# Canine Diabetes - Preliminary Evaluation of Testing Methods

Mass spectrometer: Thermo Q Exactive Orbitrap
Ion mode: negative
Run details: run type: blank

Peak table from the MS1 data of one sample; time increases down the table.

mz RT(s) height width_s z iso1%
186.079 1004 3.1e4 3 - -
241.056 1005 2.4e4 2 - -
538.127 1005 3.2e4 2 - -
338.761 1005 2.6e4 5 - -
149.919 1005 2.6e4 2 - -
208.825 1006 6.5e4 100 - -
116.798 1006 4.3e4 5 - -
330.899 1006 3.1e4 2 - -
150.934 1006 4.4e4 24 - -
90.933 1006 9.5e4 30 - -
774.530 1006 7.8e4 34 - -
762.508 1006 2.8e4 2 - -
116.964 1006 1.3e5 5 - -
288.837 1007 3.1e4 9 - -
157.012 1007 2.6e4 2 - -
819.549 1007 2.8e4 1 - -
330.899 1007 2.9e4 2 - -
175.887 1008 2.7e4 7 - -
119.924 1008 3.1e4 2 - -
90.980 1008 3.0e4 6 - -
840.585 1008 6.0e4 28 - -
314.860 1008 2.3e4 1 - -
250.887 1008 3.4e4 9 - -
311.168 1008 3.1e4 7 - -
128.959 1008 2.7e4 7 - -
806.582 1009 6.1e4 39 - -
429.305 1009 2.9e4 6 - -
93.020 1009 4.4e4 2 - -
128.929 1009 4.4e4 11 - -
142.924 1009 3.9e4 26 - -
846.563 1009 3.0e4 1 - -
265.148 1009 2.4e4 9 - -
902.522 1009 1.2e5 58 - -
116.795 1010 9.1e4 2 - -
210.821 1010 4.7e4 29 - -
82.041 1010 2.7e4 4 - -
762.508 1010 2.7e4 2 - -
117.060 1010 1.2e5 3 - -
158.941 1010 3.8e4 15 - -
111.020 1010 2.6e4 2 - -
